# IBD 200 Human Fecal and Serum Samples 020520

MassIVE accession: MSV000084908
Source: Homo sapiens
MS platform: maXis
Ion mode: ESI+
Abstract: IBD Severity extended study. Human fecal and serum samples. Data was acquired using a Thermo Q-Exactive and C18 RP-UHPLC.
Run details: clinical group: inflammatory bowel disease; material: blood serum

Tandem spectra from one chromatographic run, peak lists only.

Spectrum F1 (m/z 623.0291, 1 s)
Top (above 60% of base peak):
540.0052 623.0318
High (25-60%):
477.9901 558.0173
Mid (5-25%):
351.9628 393.9699 413.9770 415.9716 455.9869 457.9846 475.9880 478.9798 541.0110
Low (below 5%):
289.9422 331.9530

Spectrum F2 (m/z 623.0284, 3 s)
Top (above 60% of base peak):
540.0064 623.0315
High (25-60%):
477.9893
Mid (5-25%):
329.9585 331.9561 393.9677 413.9787 415.9727 455.9871 475.9946 541.0103 558.0169
Low (below 5%):
269.9366 333.9472 351.9577 395.9668 457.9911 478.9894

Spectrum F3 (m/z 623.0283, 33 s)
Top (above 60% of base peak):
540.0062 623.0315
High (25-60%):
477.9905
Mid (5-25%):
289.9415 331.9545 351.9636 393.9708 413.9776 415.9738 455.9884 475.9940 541.0073 558.0180
Low (below 5%):
391.9727 457.9857

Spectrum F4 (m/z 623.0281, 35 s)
Top (above 60% of base peak):
540.0059 623.0309
High (25-60%):
477.9897
Mid (5-25%):
331.9577 393.9719 413.9804 415.9761 455.9855 457.9854 475.9937 541.0078 558.0164
Low (below 5%):
333.9501 559.0243

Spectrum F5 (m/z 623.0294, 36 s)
Top (above 60% of base peak):
540.0047 623.0314
High (25-60%):
477.9901
Mid (5-25%):
331.9541 393.9720 413.9770 415.9699 455.9869 475.9945 541.0093 558.0166
Low (below 5%):
289.9455 329.9573 351.9585 395.9687 457.9839 478.9912

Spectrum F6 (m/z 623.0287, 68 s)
Top (above 60% of base peak):
540.0070 623.0330
High (25-60%):
477.9921 558.0175
Mid (5-25%):
331.9560 351.9616 393.9710 413.9763 415.9781 455.9890 475.9927 541.0101
Low (below 5%):
290.9259 457.9850 559.0170 602.0244

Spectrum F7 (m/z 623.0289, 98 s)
Top (above 60% of base peak):
540.0072 623.0322
High (25-60%):
477.9891
Mid (5-25%):
393.9734 413.9786 415.9720 455.9872 457.9845 475.9948 541.0062 558.0157
Low (below 5%):
331.9542 333.9538 351.9643

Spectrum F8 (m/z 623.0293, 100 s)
Top (above 60% of base peak):
540.0063 623.0312
High (25-60%):
477.9869 558.0157
Mid (5-25%):
331.9538 351.9613 393.9724 413.9797 415.9745 455.9865 457.9856 475.9960 541.0081
Low (below 5%):
416.9609

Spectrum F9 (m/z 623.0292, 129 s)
Top (above 60% of base peak):
540.0071 623.0314
High (25-60%):
477.9892
Mid (5-25%):
289.9397 331.9537 393.9722 395.9644 413.9770 415.9701 455.9878 475.9952 541.0063 558.0163
Low (below 5%):
290.9250 351.9561 353.9524 457.9879

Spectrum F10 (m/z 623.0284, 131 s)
Top (above 60% of base peak):
540.0073 623.0312
High (25-60%):
477.9888
Mid (5-25%):
393.9708 413.9754 415.9749 455.9885 475.9919 541.0048 558.0186
Low (below 5%):
289.9415 331.9594 351.9592 457.9838

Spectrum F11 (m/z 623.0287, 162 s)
Top (above 60% of base peak):
540.0056 623.0319
High (25-60%):
477.9898
Mid (5-25%):
331.9537 393.9711 413.9735 415.9760 455.9892 475.9914 541.0096 558.0147

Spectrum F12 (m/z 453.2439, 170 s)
Top (above 60% of base peak):
120.0809 233.1655
High (25-60%):
261.1605 445.2525
Mid (5-25%):
86.0962 102.0475 158.0957 173.0925 175.1194 210.0987 214.1250 215.1087 215.1544 234.1652 258.1135 262.1642 271.1393 332.1943 443.2167

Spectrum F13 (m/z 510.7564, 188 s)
Top (above 60% of base peak):
235.1085
High (25-60%):
263.1042 376.1881 445.2494
Mid (5-25%):
86.0990 120.0804 130.0673 157.1357 175.1214 185.1292 201.0908 202.0902 217.0982 236.1144 246.0772 264.1087 331.2050 379.7114 388.2299 421.9166 429.2063 446.2464 466.9639
Low (below 5%):
261.1593 304.1366 386.7558

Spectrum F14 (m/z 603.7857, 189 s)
Top (above 60% of base peak):
302.1002 403.1594 421.1728 431.1615 445.2544
High (25-60%):
120.0828 169.0602 388.2345 446.2552 449.1652 516.2454 544.2546 574.3001 575.2919 603.7936
Mid (5-25%):
102.0582 175.1233 284.0919 331.2137 332.1949 404.1624 422.1770 450.1668 498.2290 534.2557 535.2504 562.2455 584.1647

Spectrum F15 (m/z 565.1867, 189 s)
Top (above 60% of base peak):
565.1900
High (25-60%):
491.6587
Mid (5-25%):
440.1442 449.7337 482.6544 492.1621 556.1844 556.6837
Low (below 5%):
223.1036 557.1745

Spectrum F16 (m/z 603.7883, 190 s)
Top (above 60% of base peak):
120.0824 445.2491 574.2963
High (25-60%):
284.0887 302.0985 421.1686 431.1565 449.1626 562.2515 575.2954 603.7944
Mid (5-25%):
86.0952 121.0853 169.0613 175.1240 261.1674 303.1066 385.1488 388.2232 403.1604 404.1662 415.1997 432.1658 446.2501 450.1685 498.2415 534.2595 544.2417

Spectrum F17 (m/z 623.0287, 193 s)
Top (above 60% of base peak):
540.0052 623.0318
High (25-60%):
477.9887
Mid (5-25%):
331.9533 351.9576 393.9721 413.9743 415.9758 455.9874 475.9937 541.0096 558.0186
Low (below 5%):
290.9326 352.9487 353.9572 395.9651 457.9872 559.0268

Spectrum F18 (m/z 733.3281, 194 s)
Top (above 60% of base peak):
733.3322
High (25-60%):
445.2534 574.2997 644.0091 645.3296
Mid (5-25%):
175.0760 175.1222 187.0681 242.0805 244.0948 389.1348 389.2348 446.1507 446.2528 543.1680 561.1760 562.1911 575.2924 632.3024 645.0108 646.3406 647.3385 680.2426 708.2513 724.3230 724.8293
Low (below 5%):
246.0851 583.6873

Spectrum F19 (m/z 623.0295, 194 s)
Top (above 60% of base peak):
540.0057 623.0316
High (25-60%):
477.9878
Mid (5-25%):
351.9594 393.9705 413.9765 415.9741 455.9858 475.9934 541.0109 558.0193
Low (below 5%):
269.9401 353.9554

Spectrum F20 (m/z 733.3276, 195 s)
Top (above 60% of base peak):
644.0090
High (25-60%):
733.3273
Mid (5-25%):
175.1070 203.0692 243.0815 561.1937 574.2953 575.2983 633.3190 645.0092 645.3308 708.2545
Low (below 5%):
115.0339 622.0228 709.2472

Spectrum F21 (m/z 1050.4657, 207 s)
Top (above 60% of base peak):
1050.4730
Mid (5-25%):
418.1919 489.2316 615.2823 633.2862 762.3262
Low (below 5%):
320.1214 433.2122 461.2547 490.2328 534.2620 544.2415 562.2457 602.3077 734.3420 745.3102 763.3260 764.3323 819.3595 820.3619 858.3677 876.3682 877.3654 915.3788 933.4003 935.3962 1032.4675 1033.4629

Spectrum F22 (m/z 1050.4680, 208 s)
Top (above 60% of base peak):
1050.4697
Mid (5-25%):
418.1892 489.2312 615.2778 633.2895 744.3315 762.3303 763.3453 819.3423 876.3749 1032.4725
Low (below 5%):
72.0856 289.1457 302.0978 433.2080 544.2404 562.2547 602.3020 634.2846 644.0063 745.3133 764.3329 801.3531 820.3730 858.3484 878.3651 933.3935 934.3961

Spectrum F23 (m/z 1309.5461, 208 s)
Top (above 60% of base peak):
1309.5541
Low (below 5%):
892.3721 1021.4139 1022.4211 1192.4899 1291.5559

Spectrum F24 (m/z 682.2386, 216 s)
Top (above 60% of base peak):
682.2408
Mid (5-25%):
120.0806 121.0847 253.1148 491.6609 556.1873 615.7235 616.2111 629.7180 630.2274 673.7379 674.7321
Low (below 5%):
72.0819 132.9884 175.1084 232.1303 288.9203 565.1917 622.0207 638.7350 665.2317 673.2391 674.2217 675.2397

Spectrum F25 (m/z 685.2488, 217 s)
Top (above 60% of base peak):
682.2394 682.7386
High (25-60%):
683.2448 685.2492
Mid (5-25%):
120.0820 135.0074 253.1139 629.7194 683.7402
Low (below 5%):
175.1084 434.1596 468.6561 505.6675 548.6756 638.7496 639.2339 639.7272 644.0203

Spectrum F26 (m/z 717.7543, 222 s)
Top (above 60% of base peak):
717.7553
Mid (5-25%):
527.1828 584.6891 585.1917 622.0156 709.2478 709.7509

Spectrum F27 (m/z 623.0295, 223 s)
Top (above 60% of base peak):
540.0048 623.0315
High (25-60%):
477.9896
Mid (5-25%):
331.9555 351.9610 393.9731 413.9774 415.9717 455.9871 475.9911 478.9875 541.0076 558.0134
Low (below 5%):
269.9385

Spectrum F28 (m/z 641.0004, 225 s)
Top (above 60% of base peak):
120.0819 638.7241
High (25-60%):
565.1902 565.6915 639.2267
Mid (5-25%):
72.0824 121.0850 166.0872 325.1000 391.1294 423.1203 437.1433 440.1481 454.1436 482.6559 483.1513 491.6558 492.1543 505.1635 542.1917 542.6887 552.1771 556.6827 566.1906 633.1877
Low (below 5%):
311.1005 337.1567 390.1173

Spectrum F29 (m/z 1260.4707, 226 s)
Top (above 60% of base peak):
1260.4744
Mid (5-25%):
644.0099
Low (below 5%):
283.2409 740.3079

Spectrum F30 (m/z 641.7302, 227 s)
Top (above 60% of base peak):
638.7249 639.2245
High (25-60%):
565.1926 639.7271
Mid (5-25%):
120.0808 166.0883 483.1471 556.6828 565.6978 566.1918 630.2135 640.2264 641.7242
Low (below 5%):
337.1422 382.1766 391.1326 440.1447 454.1400 474.1415 491.6627 505.6591 506.1706 542.6882 556.1898 616.2158 629.7214 630.7125 631.2148

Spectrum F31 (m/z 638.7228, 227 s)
Top (above 60% of base peak):
638.7239
Mid (5-25%):
120.0823 440.1485 556.6754 565.1949 565.6959 566.1929 602.0243 630.2168 631.2172
Low (below 5%):
448.1413 483.1558 505.1684 542.1840 543.1901 557.1935 557.6788 566.9526 567.1998 622.2080 629.7141

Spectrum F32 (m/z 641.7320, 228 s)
Top (above 60% of base peak):
638.7309 639.2249 639.7307
High (25-60%):
448.1393 565.1844 566.1921 602.0220
Mid (5-25%):
120.0802 556.6906 564.8561 565.6837 640.2307

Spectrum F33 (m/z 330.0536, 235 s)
Top (above 60% of base peak):
108.0450 156.0121 311.0796
High (25-60%):
156.0739 173.0501 184.0243

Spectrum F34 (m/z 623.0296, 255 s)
Top (above 60% of base peak):
540.0068 623.0309
High (25-60%):
477.9910
Mid (5-25%):
331.9563 393.9717 413.9778 415.9708 455.9894 475.9953 541.0071 558.0170
Low (below 5%):
349.9678 457.9828 478.9951

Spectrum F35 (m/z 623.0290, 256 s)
Top (above 60% of base peak):
540.0065 623.0319
High (25-60%):
477.9904 558.0183
Mid (5-25%):
331.9533 393.9731 413.9731 415.9742 455.9884 457.9837 475.9965 478.9809 541.0094 559.0154
Low (below 5%):
289.9433 333.9508

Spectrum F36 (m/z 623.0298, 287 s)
Top (above 60% of base peak):
540.0082 623.0334
High (25-60%):
477.9896
Mid (5-25%):
331.9543 351.9614 393.9723 413.9780 415.9768 455.9911 475.9927 541.0114 558.0178
Low (below 5%):
269.9375 290.9275 291.9369 395.9634 559.0208

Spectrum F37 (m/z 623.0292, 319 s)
Top (above 60% of base peak):
540.0078 623.0317
High (25-60%):
558.0189
Mid (5-25%):
331.9551 393.9707 413.9782 415.9746 455.9890 457.9874 475.9962 477.9900 541.0095
Low (below 5%):
125.9926 351.9605

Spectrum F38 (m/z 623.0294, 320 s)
Top (above 60% of base peak):
540.0059 623.0316
Mid (5-25%):
331.9521 393.9731 413.9831 415.9772 455.9880 457.9809 475.9952 477.9916 541.0079 558.0182
Low (below 5%):
289.9438 329.9594 353.9582 478.9861 559.0189

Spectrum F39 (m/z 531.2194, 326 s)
Top (above 60% of base peak):
355.1895 531.2203
High (25-60%):
309.1850
Mid (5-25%):
199.0211 214.9198 310.1884 356.1913 357.1953 485.2221 487.2270
Low (below 5%):
188.9116 358.0798 486.2189 507.3132

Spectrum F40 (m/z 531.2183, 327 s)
Top (above 60% of base peak):
355.1898 531.2192
High (25-60%):
309.1855
Mid (5-25%):
310.1898 356.1927 485.2142
Low (below 5%):
199.0237 274.9304 357.1869 513.2141

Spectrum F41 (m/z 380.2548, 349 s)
Top (above 60% of base peak):
264.2695
Mid (5-25%):
79.0557 82.0669 262.2520 265.2726
Low (below 5%):
58.9611 81.0597 81.0722 96.0813 109.1027 216.9170 216.9530 263.2635

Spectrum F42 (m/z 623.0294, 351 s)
Top (above 60% of base peak):
540.0065 623.0308
High (25-60%):
477.9899
Mid (5-25%):
331.9554 393.9687 413.9753 415.9760 455.9906 475.9933 541.0064 558.0186
Low (below 5%):
125.9908 291.9405 351.9612 373.9666 395.9674 478.9886

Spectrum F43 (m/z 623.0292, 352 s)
Top (above 60% of base peak):
540.0055 623.0312
High (25-60%):
477.9912 558.0169
Mid (5-25%):
331.9531 351.9620 393.9716 413.9788 415.9756 455.9892 475.9970 541.0104
Low (below 5%):
457.9823 559.0138

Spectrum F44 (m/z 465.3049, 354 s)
Top (above 60% of base peak):
184.0733
Mid (5-25%):
86.1000 104.1075 125.0003 185.0722 285.2476
Low (below 5%):
139.0118 288.9022 314.8951

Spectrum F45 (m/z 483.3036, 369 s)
Top (above 60% of base peak):
184.0744
High (25-60%):
483.3083
Mid (5-25%):
86.1007 104.1069 185.0746 464.3137 465.3130
Low (below 5%):
158.0381

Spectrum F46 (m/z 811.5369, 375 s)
Top (above 60% of base peak):
811.5416
High (25-60%):
184.0759
Mid (5-25%):
104.1111
Low (below 5%):
345.0008 570.2608 722.9669

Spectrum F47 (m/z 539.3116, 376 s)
Top (above 60% of base peak):
104.1083 483.2491
Mid (5-25%):
184.0753 484.2530 502.3280 509.7778 539.3149
Low (below 5%):
86.0978 105.1118 146.9836 240.1018 337.2759 473.1999 502.2615 503.3326 510.2763

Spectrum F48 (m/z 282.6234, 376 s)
Top (above 60% of base peak):
104.1083 112.9913 184.0749
High (25-60%):
86.0986 136.9327 162.9493 180.9574 192.9592
Mid (5-25%):
81.0716 82.0713 87.1001 105.1104 112.0177 113.9952 118.9219 121.0225 124.9995 130.0280 135.9250 139.0307 140.9285 158.0372 166.0639 185.0772 210.9684 240.1004 241.1030 246.0474

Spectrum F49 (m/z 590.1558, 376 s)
Top (above 60% of base peak):
104.1078 531.2476
High (25-60%):
532.2568
Mid (5-25%):
105.1104 240.1005 280.1499 289.1551 473.2016 519.2438 520.3411 533.2552 550.3011
Low (below 5%):
162.9512 271.1428 326.1163 404.2316 455.1930 467.6920 504.2150 506.7354 507.2440 518.7306 521.3405 539.3173 559.2897 566.3187 570.2861 588.3163

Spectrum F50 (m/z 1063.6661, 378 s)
Top (above 60% of base peak):
520.3415 544.3389 1063.6708
High (25-60%):
104.1084 542.3255 545.3439
Mid (5-25%):
184.0760 521.3457 543.3252 546.3468 566.3262 567.3250 1061.6558
Low (below 5%):
105.1087 483.2416 502.3307 526.3317 527.3237 534.3588 558.3495 590.3228 623.4408 647.4412

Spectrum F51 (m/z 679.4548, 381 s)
Top (above 60% of base peak):
679.4601
Mid (5-25%):
104.1070 582.2977
Low (below 5%):
106.1166 184.0767 291.9295
